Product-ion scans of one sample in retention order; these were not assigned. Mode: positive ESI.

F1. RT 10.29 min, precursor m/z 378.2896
#Ion m/z,Abundance
121.028,100
378.290,59
313.149,41
311.163,26
342.244,17
258.098,15
359.245,13
257.083,12
271.100,12
122.031,10
341.231,10
121.002,10
245.159,10
179.067,10
259.096,10
258.146,10
323.769,9
303.052,9

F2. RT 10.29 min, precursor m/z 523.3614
#Ion m/z,Abundance
523.364,100
265.083,20
281.078,14
266.095,13
481.360,11
521.394,9
314.276,8
520.431,8
267.108,8
521.342,7
281.154,7
139.056,6
521.255,6
169.088,6
210.125,6
520.368,6
338.172,6
188.992,6

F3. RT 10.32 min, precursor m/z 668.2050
#Ion m/z,Abundance
594.168,100
494.152,59
596.170,56
595.173,42
668.207,40
496.151,34
506.115,24
492.099,17
597.174,16
495.156,13
522.142,13
494.098,11
521.139,10
507.122,9
520.129,9
497.150,8
479.130,7
345.241,7

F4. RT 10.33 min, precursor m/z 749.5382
#Ion m/z,Abundance
749.540,100
747.485,9
148.999,4
467.250,4
149.134,3
81.067,3
277.183,2
712.166,2
333.245,2
589.483,2
601.530,2
496.299,2
747.423,2
715.190,2
546.594,2
745.545,2
269.136,2
289.198,2

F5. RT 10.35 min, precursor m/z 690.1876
#Ion m/z,Abundance
690.188,100
600.154,78
602.151,31
601.157,27
631.187,25
644.137,23
528.092,21
633.181,20
259.097,19
688.232,17
632.176,17
476.127,16
646.131,15
229.087,13
381.304,13
603.147,13
107.085,12
404.204,11

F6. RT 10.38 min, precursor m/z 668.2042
#Ion m/z,Abundance
596.169,100
494.149,98
496.152,96
668.205,75
594.164,73
345.243,70
595.167,63
495.151,63
624.197,61
506.117,58
507.122,50
229.088,48
265.081,47
507.178,45
508.110,45
622.212,43
346.247,41
623.195,36

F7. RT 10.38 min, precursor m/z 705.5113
#Ion m/z,Abundance
705.508,100
259.098,16
281.078,13
467.359,9
299.085,8
479.351,8
229.095,7
251.046,7
703.481,6
265.095,5
139.036,5
163.142,5
247.063,5
256.953,5
406.739,5
297.110,4
310.102,4
322.102,4

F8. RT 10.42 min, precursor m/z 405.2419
#Ion m/z,Abundance
405.243,100
403.323,28
243.101,27
227.069,26
165.089,25
403.193,23
334.122,19
187.040,18
189.053,18
149.064,14
233.157,13
85.100,13
257.065,12
243.064,12
269.115,12
391.314,12
211.072,12
403.154,11

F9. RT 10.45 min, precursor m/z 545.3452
#Ion m/z,Abundance
545.345,100
377.231,42
191.107,17
378.230,13
209.118,12
151.113,7
543.403,6
543.327,5
403.207,5
123.044,5
116.051,5
203.178,5
271.115,4
181.076,4
277.138,4
179.103,4
115.007,3
134.057,3

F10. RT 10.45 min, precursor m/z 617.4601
#Ion m/z,Abundance
617.460,100
137.058,12
229.088,10
615.402,9
259.165,8
612.516,8
362.271,8
249.148,7
153.125,7
205.154,7
478.234,7
376.318,6
456.931,6
506.148,6
296.154,6
85.055,6
277.108,6
404.161,6

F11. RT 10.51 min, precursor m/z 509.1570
#Ion m/z,Abundance
281.078,100
251.071,28
265.089,15
507.175,12
282.082,10
89.060,9
283.083,7
507.381,6
269.072,5
299.089,5
270.141,5
483.202,5
253.136,5
270.081,5
297.088,5
203.048,4
252.066,4
430.890,4

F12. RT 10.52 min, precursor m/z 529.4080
#Ion m/z,Abundance
529.410,100
513.415,13
255.049,11
527.287,11
343.188,10
279.147,10
414.242,9
221.110,9
194.934,8
298.086,8
514.287,8
244.124,8
337.155,8
487.967,8
499.290,8
163.150,8
223.137,8
272.052,8

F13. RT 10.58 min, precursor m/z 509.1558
#Ion m/z,Abundance
281.079,100
265.085,59
251.066,43
507.174,39
299.089,29
507.405,13
269.081,12
282.080,12
300.094,11
203.036,10
283.259,10
229.090,9
267.101,9
219.103,9
267.126,9
344.210,8
507.358,8
216.926,8

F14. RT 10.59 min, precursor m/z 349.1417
#Ion m/z,Abundance
349.141,100
176.968,13
227.064,9
237.001,8
173.971,8
184.070,7
338.196,7
132.949,7
229.052,7
245.115,7
249.156,7
281.909,6
238.989,6
347.298,6
116.948,6
147.118,6
293.210,6
91.051,5

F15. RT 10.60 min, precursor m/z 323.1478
#Ion m/z,Abundance
323.147,100
281.078,42
255.064,32
299.088,20
321.238,15
241.048,14
243.021,12
282.080,11
175.037,10
312.731,9
171.080,9
185.100,9
276.976,8
93.069,8
119.083,8
215.075,8
276.054,8
283.096,8

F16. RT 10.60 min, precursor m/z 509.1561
#Ion m/z,Abundance
281.078,100
251.069,63
265.085,35
299.088,15
507.394,15
507.189,12
507.171,10
267.091,10
465.366,9
325.165,8
283.079,8
99.064,7
333.863,7
417.687,7
153.054,7
107.086,7
137.025,6
214.069,6

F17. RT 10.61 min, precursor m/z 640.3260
#Ion m/z,Abundance
396.253,100
640.329,68
203.071,48
166.051,42
397.257,39
150.055,14
121.028,11
234.113,10
328.192,10
204.076,7
637.351,7
187.039,6
138.055,6
147.046,6
80.950,5
469.675,5
163.148,4
346.246,4

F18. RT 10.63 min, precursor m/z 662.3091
#Ion m/z,Abundance
662.309,100
500.167,79
228.134,28
403.185,20
501.178,16
407.239,14
416.110,13
251.067,12
593.144,12
374.101,9
120.058,8
126.059,8
163.083,8
502.179,8
325.986,7
484.176,7
432.111,7
660.464,7

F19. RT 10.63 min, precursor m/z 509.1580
#Ion m/z,Abundance
251.066,100
281.081,98
507.185,86
265.082,56
299.090,40
282.084,29
338.273,28
507.359,26
230.092,23
193.132,20
486.738,19
203.021,18
256.259,17
258.087,17
229.089,17
454.774,17
300.095,16
466.293,16

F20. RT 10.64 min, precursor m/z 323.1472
#Ion m/z,Abundance
323.148,100
281.080,34
239.071,27
297.107,23
157.065,21
299.197,19
290.189,18
290.699,17
271.099,14
282.085,12
193.084,12
241.046,11
189.110,11
205.053,11
321.145,10
175.151,10
283.068,10
211.070,9

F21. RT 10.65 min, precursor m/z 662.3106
#Ion m/z,Abundance
662.303,100
500.168,36
403.193,20
501.170,16
345.244,13
95.085,12
286.073,12
335.111,12
213.014,11
659.473,11
229.086,11
337.178,9
251.064,9
660.441,9
432.089,9
397.211,9
404.197,9
659.304,8

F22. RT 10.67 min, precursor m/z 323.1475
#Ion m/z,Abundance
323.149,100
281.078,81
297.112,27
255.062,16
300.710,16
282.085,15
299.097,12
239.062,11
121.045,10
267.182,10
279.914,10
281.033,10
302.204,10
321.132,10
143.051,10
286.175,10
279.094,9
321.101,9

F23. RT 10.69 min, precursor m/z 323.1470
#Ion m/z,Abundance
323.146,100
281.077,33
285.114,19
290.198,14
213.059,13
284.017,10
299.087,10
239.075,10
141.065,9
321.143,9
191.073,8
225.141,7
294.741,7
301.697,7
161.137,7
125.993,7
206.088,7
267.176,7

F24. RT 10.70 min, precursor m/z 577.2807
#Ion m/z,Abundance
577.280,100
561.282,19
549.281,16
349.142,14
419.189,11
461.216,10
433.204,10
421.238,8
447.221,8
391.188,7
405.213,7
390.183,6
345.229,6
533.258,6
434.239,6
448.225,6
243.175,6
562.287,5

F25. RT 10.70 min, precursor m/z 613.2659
#Ion m/z,Abundance
613.269,100
526.260,32
123.044,26
369.209,24
553.245,23
451.210,22
380.203,17
382.186,16
397.193,15
483.230,15
131.074,13
509.216,13
580.210,13
427.201,12
408.218,12
488.100,12
525.237,12
138.042,12

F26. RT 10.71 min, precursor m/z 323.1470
#Ion m/z,Abundance
323.146,100
281.078,36
239.071,29
297.109,24
255.066,23
270.089,21
211.080,19
241.050,14
213.056,12
321.252,12
204.829,11
321.209,11
275.170,11
280.106,11
219.175,10
148.052,10
202.165,10
128.062,10

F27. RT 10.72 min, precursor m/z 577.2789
#Ion m/z,Abundance
577.283,100
561.284,44
349.140,30
166.050,23
473.226,19
461.231,17
562.280,16
346.244,16
407.218,16
419.225,15
575.391,13
244.172,13
431.188,12
549.286,10
421.238,10
391.186,10
433.204,10
432.196,9

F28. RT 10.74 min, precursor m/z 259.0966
#Ion m/z,Abundance
259.097,100
229.051,16
227.072,8
205.048,7
189.056,7
217.048,5
244.071,4
243.065,4
201.056,3
217.084,2
231.104,2
230.055,2
226.064,1
206.052,1
228.073,1
202.026,1
161.060,1
203.036,1

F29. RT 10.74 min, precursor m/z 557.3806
#Ion m/z,Abundance
557.381,100
223.133,17
229.080,16
555.270,13
197.121,12
338.108,11
554.205,11
285.115,10
225.043,10
279.152,9
81.033,9
257.174,9
223.064,9
251.168,8
527.866,8
83.048,8
385.154,8
423.306,8

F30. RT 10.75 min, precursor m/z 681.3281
#Ion m/z,Abundance
635.278,100
636.292,97
576.267,53
575.268,50
679.311,42
281.083,34
488.216,30
454.201,25
459.233,25
537.504,23
578.284,23
679.432,23
156.890,21
480.381,21
573.257,20
679.538,20
302.093,19
488.473,19

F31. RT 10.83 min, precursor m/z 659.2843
#Ion m/z,Abundance
659.288,100
599.266,10
537.227,9
335.122,7
583.280,6
403.181,5
627.270,5
628.271,5
641.276,4
499.215,4
600.260,4
181.083,4
594.499,4
638.194,4
157.085,4
602.275,4
641.186,3
327.272,3

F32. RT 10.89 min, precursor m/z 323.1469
#Ion m/z,Abundance
323.145,100
281.077,79
285.282,71
271.096,27
285.115,24
299.088,23
303.290,20
241.044,19
282.077,15
267.279,14
182.081,12
171.044,11
211.075,11
213.059,11
267.062,11
300.030,11
183.081,10
249.263,9

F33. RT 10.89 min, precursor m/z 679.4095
#Ion m/z,Abundance
679.410,100
196.111,68
677.455,37
181.089,37
677.338,14
121.028,13
180.082,13
229.084,12
237.148,11
267.121,11
194.102,11
235.116,10
330.144,10
349.143,10
321.141,9
198.089,9
534.301,9
245.127,8

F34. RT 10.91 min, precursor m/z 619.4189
#Ion m/z,Abundance
619.417,100
307.151,19
195.106,5
363.174,5
341.188,4
159.119,4
617.414,4
307.194,3
327.097,3
349.194,3
364.183,3
244.110,3
575.178,3
123.039,3
219.138,3
357.255,3
237.142,3
345.148,3

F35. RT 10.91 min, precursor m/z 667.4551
#Ion m/z,Abundance
667.453,100
665.488,19
345.241,17
333.204,12
665.435,12
317.206,9
389.228,9
620.188,6
181.085,6
664.492,6
291.123,4
81.033,4
492.102,4
621.187,4
419.198,4
623.180,4
518.086,4
177.033,4

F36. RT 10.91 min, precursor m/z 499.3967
#Ion m/z,Abundance
499.397,100
259.095,15
181.083,8
281.178,8
497.321,7
179.108,7
497.219,7
252.067,6
497.377,6
95.085,6
497.196,6
293.168,5
309.160,5
350.162,5
255.130,5
255.177,5
319.049,5
165.059,5

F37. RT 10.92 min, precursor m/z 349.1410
#Ion m/z,Abundance
349.144,100
142.131,13
245.252,12
163.073,9
307.257,9
200.856,9
216.922,7
347.187,7
245.120,6
251.118,6
347.274,6
152.048,6
119.051,6
201.101,6
275.105,6
190.900,5
169.793,5
291.198,5

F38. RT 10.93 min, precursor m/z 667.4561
#Ion m/z,Abundance
667.455,100
620.186,21
665.463,20
345.242,17
665.330,17
622.175,16
665.408,14
185.097,13
333.209,13
349.136,13
411.108,12
255.122,11
323.144,11
594.193,10
623.182,10
664.506,10
665.504,9
359.191,9

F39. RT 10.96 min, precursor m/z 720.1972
#Ion m/z,Abundance
720.195,100
281.077,27
597.489,24
599.504,21
660.187,15
717.538,15
717.306,14
465.370,12
257.083,11
688.175,10
306.276,10
595.474,9
281.155,9
690.184,9
598.493,9
378.119,9
287.157,8
365.227,8

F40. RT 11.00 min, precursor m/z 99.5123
#Ion m/z,Abundance
97.009,100
98.000,29
88.004,22
89.005,17

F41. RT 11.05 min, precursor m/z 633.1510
#Ion m/z,Abundance
633.149,100
631.462,76
613.443,43
137.058,34
277.183,30
351.219,27
630.454,22
337.275,20
338.108,19
147.113,17
589.270,16
195.101,15
249.184,14
286.010,14
141.021,13
371.098,13
138.060,13
191.145,12

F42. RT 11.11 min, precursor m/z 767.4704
#Ion m/z,Abundance
767.473,100
519.285,15
489.250,15
490.245,10
507.372,6
353.271,5
135.118,5
221.122,4
765.554,4
520.312,4
273.225,4
239.034,3
159.116,3
187.037,3
121.100,3
123.047,3
335.238,3
356.152,3

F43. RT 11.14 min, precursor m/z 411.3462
#Ion m/z,Abundance
411.345,100
279.187,8
235.130,6
409.202,6
155.010,5
123.039,5
381.705,5
203.103,5
205.193,4
191.972,4
265.111,4
351.831,4
253.119,4
281.099,4
169.028,4
195.166,4
317.992,4
199.147,4

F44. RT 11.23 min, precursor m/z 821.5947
#Ion m/z,Abundance
821.594,100
819.549,3
817.539,2
487.376,2
123.042,2
399.206,2
777.568,2
255.123,1
767.505,1
409.332,1
185.101,1
197.084,1
249.096,1
443.252,1
335.276,1
517.365,1
481.369,1
181.087,1

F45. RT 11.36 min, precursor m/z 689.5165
#Ion m/z,Abundance
689.517,100
564.504,1
349.131,1
548.497,1
285.073,1
276.270,1
672.495,1
223.088,1
565.504,1
546.476,1
376.264,1
687.403,1
95.086,1
687.519,1
686.710,1
493.388,1
243.018,1
687.339,1

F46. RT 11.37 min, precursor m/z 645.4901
#Ion m/z,Abundance
645.491,100
643.289,32
519.408,7
520.402,4
325.168,2
81.070,1
643.392,1
335.182,1
157.017,1
643.079,1
183.039,1
107.087,1
195.104,1
632.518,1
642.544,1
329.275,1
643.453,1
333.290,1

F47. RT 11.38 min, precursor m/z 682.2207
#Ion m/z,Abundance
622.200,100
494.152,61
624.197,56
682.220,46
623.202,34
496.152,25
495.154,24
625.198,22
506.116,19
492.103,16
520.129,15
507.120,14
493.105,12
479.123,11
521.137,8
508.115,8
522.149,8
494.098,7

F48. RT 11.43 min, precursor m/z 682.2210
#Ion m/z,Abundance
622.199,100
494.153,54
682.221,47
624.203,47
623.201,41
496.151,26
625.200,19
506.113,19
495.157,19
520.135,16
508.120,12
479.131,11
521.140,11
644.294,10
643.297,9
522.145,8
497.149,8
493.111,7

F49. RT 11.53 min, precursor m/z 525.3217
#Ion m/z,Abundance
525.322,100
523.310,7
265.086,5
523.380,4
281.077,4
522.600,4
267.124,2
485.322,2
322.976,2
229.181,2
81.069,2
213.045,2
294.842,2
455.895,2
506.365,2
161.143,1
259.080,1
285.006,1

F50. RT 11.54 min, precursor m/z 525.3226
#Ion m/z,Abundance
525.323,100
265.083,7
281.076,5
125.019,4
485.358,3
523.377,3
522.588,2
350.233,2
505.362,2
272.157,2
262.889,2
283.122,2
311.131,2
393.264,2
212.078,2
522.379,2
192.189,2
500.732,2

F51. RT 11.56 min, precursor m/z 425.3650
#Ion m/z,Abundance
425.366,100
119.086,11
423.204,10
145.104,9
81.071,8
231.213,8
123.116,7
163.147,7
327.315,7
407.370,6
302.268,6
386.733,6
123.043,5
243.212,5
291.169,5
177.167,5
168.101,4
135.118,4

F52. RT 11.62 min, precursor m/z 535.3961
#Ion m/z,Abundance
535.397,100
281.080,13
279.155,7
121.066,7
282.279,6
396.295,6
299.096,5
533.284,5
257.177,4
397.293,4
532.352,4
138.098,4
532.400,3
81.070,3
223.131,3
281.301,3
95.049,3
533.432,3

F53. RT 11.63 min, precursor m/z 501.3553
#Ion m/z,Abundance
501.358,100
375.285,13
259.097,9
375.321,7
499.246,6
499.282,5
123.042,4
137.060,3
271.115,3
235.133,2
376.289,2
295.168,2
111.075,2
441.337,2
498.242,2
460.402,2
81.073,2
80.946,2

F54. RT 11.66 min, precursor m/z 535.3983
#Ion m/z,Abundance
535.399,100
281.080,17
313.274,12
282.280,10
533.409,8
533.455,7
159.121,6
257.172,5
519.385,5
223.132,5
187.119,4
299.309,4
533.255,4
138.089,4
500.006,4
339.206,4
107.086,4
279.153,4

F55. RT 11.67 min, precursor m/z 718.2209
#Ion m/z,Abundance
718.222,100
148.998,70
597.496,69
573.487,37
555.518,27
197.075,23
337.286,20
715.547,19
123.040,19
534.487,18
590.542,17
184.072,16
280.267,16
355.195,16
439.856,16
149.134,15
600.167,15
716.494,15

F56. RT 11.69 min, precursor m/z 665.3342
#Ion m/z,Abundance
665.325,100
619.294,56
559.271,54
560.277,29
663.485,27
345.238,26
473.228,25
620.293,22
549.281,17
662.461,17
587.263,14
229.081,13
661.462,12
162.910,12
81.031,11
243.173,11
333.204,11
461.205,11

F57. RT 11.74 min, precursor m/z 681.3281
#Ion m/z,Abundance
681.332,100
503.246,73
552.499,72
593.280,58
549.285,49
553.504,34
594.275,31
504.254,19
635.298,15
595.280,15
475.211,11
637.292,11
550.285,11
607.300,10
479.241,10
492.213,8
492.246,8
459.210,8

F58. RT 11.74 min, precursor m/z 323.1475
#Ion m/z,Abundance
323.145,100
255.070,26
282.080,18
183.080,18
297.115,18
281.082,16
241.050,15
239.069,13
285.111,10
321.205,10
249.109,9
321.123,9
158.989,9
179.062,8
203.030,8
160.122,8
243.897,8
271.100,7

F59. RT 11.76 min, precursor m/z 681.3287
#Ion m/z,Abundance
681.325,100
552.496,87
593.277,63
503.246,56
549.285,44
553.509,35
298.273,24
263.238,16
504.244,15
272.256,14
594.267,13
635.291,13
133.100,12
678.527,12
405.208,11
534.487,11
99.119,11
488.228,11

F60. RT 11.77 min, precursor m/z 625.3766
#Ion m/z,Abundance
625.375,100
497.423,5
622.308,4
210.084,3
623.372,2
335.254,2
623.345,2
110.031,2
623.283,2
125.992,2
137.055,2
328.290,1
390.228,1
183.040,1
284.931,1
351.225,1
285.142,1
338.181,1

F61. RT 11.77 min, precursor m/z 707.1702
#Ion m/z,Abundance
707.171,100
451.352,5
577.512,4
281.055,4
704.534,4
703.529,4
95.083,3
705.508,3
276.265,3
380.330,3
447.119,3
177.097,3
151.036,2
400.802,2
485.418,2
323.155,2
136.120,2
276.218,2

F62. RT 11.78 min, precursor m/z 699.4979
#Ion m/z,Abundance
573.488,100
574.495,54
575.497,44
371.106,41
622.197,34
281.055,23
496.147,21
223.067,20
299.059,19
355.073,19
445.124,17
696.231,17
135.118,17
285.005,15
576.520,15
359.026,15
495.155,15
625.213,15

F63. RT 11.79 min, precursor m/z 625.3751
#Ion m/z,Abundance
625.375,100
622.026,4
623.305,4
432.183,4
623.352,3
346.152,3
418.181,2
497.419,2
123.039,2
443.275,2
184.894,2
366.231,2
307.224,2
163.149,2
253.102,2
143.072,2
507.147,2
211.093,2

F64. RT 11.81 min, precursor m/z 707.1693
#Ion m/z,Abundance
707.172,100
276.271,8
705.481,8
225.106,6
277.275,5
287.006,5
139.073,4
644.559,4
344.013,4
623.453,4
152.995,4
199.148,4
665.663,4
174.992,4
213.094,4
223.109,4
519.409,4
660.510,3

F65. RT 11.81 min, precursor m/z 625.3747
#Ion m/z,Abundance
625.376,100
622.310,9
123.042,8
622.017,5
497.423,5
622.478,4
534.256,3
140.990,3
623.535,3
297.230,3
325.248,3
245.118,3
93.072,3
406.207,3
435.239,3
202.859,3
192.184,3
343.103,3

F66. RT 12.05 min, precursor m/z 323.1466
#Ion m/z,Abundance
323.147,100
281.082,74
321.168,21
297.107,21
282.090,16
285.111,16
271.097,14
227.072,14
268.163,13
239.076,12
213.053,11
243.069,11
239.035,10
241.045,10
259.090,9
263.159,9
294.085,9
123.041,8

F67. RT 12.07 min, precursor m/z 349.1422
#Ion m/z,Abundance
347.186,100
277.189,77
137.054,68
115.076,66
250.092,64
293.132,64
132.983,61
263.144,61
123.078,59
207.062,57
249.108,57
147.116,55
171.119,55
251.137,54
116.984,48
163.002,48
127.059,46
141.129,46

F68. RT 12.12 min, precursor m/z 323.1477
#Ion m/z,Abundance
323.145,100
281.080,60
271.094,33
183.081,30
261.897,27
123.041,24
253.086,23
297.110,23
282.083,22
241.050,20
248.015,19
107.091,16
155.087,16
239.069,16
293.101,15
145.067,14
211.076,14
213.057,14

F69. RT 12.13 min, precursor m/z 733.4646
#Ion m/z,Abundance
589.449,100
137.060,79
590.452,78
277.180,70
731.570,24
249.183,20
591.450,17
591.548,16
608.466,15
121.101,13
231.176,12
183.039,12
607.457,11
138.064,11
613.483,9
731.432,9
731.500,9
155.012,9

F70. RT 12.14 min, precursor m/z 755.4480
#Ion m/z,Abundance
755.445,100
629.436,38
630.438,13
335.180,10
736.588,9
317.170,9
137.060,8
671.445,7
753.390,6
351.221,6
632.446,6
394.341,6
373.202,5
655.381,5
215.107,5
308.318,5
574.521,5
585.275,5

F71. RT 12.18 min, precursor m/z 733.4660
#Ion m/z,Abundance
589.446,100
277.182,68
137.060,39
590.452,38
607.452,32
313.271,18
608.472,15
591.459,9
111.044,8
249.189,8
731.514,7
138.065,7
351.214,7
111.085,6
250.187,6
731.587,6
184.894,6
175.108,6

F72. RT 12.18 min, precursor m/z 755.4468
#Ion m/z,Abundance
755.454,100
629.436,68
137.058,21
672.456,16
630.450,14
242.845,11
253.104,10
163.150,9
351.210,9
165.055,8
467.326,8
631.438,8
303.167,7
163.082,6
311.254,6
318.175,6
381.238,6
123.043,6

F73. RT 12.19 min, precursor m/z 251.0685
#Ion m/z,Abundance
251.069,100
195.063,25
193.087,13
123.043,10
216.057,10
249.187,9
192.154,8

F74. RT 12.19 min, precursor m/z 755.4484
#Ion m/z,Abundance
629.437,100
755.449,100
630.444,40
647.456,17
137.057,17
631.452,12
337.274,11
335.151,9
415.215,9
189.090,8
121.104,7
209.080,7
373.192,6
197.076,6
699.595,6
308.293,6
130.162,6
594.127,6

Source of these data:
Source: Citrus sinensis
MS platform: maXis 4G
Preparation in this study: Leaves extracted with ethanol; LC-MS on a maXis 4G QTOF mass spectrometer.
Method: maXis 4G LC-MS
Extract: ethanol
Material: leaf
Data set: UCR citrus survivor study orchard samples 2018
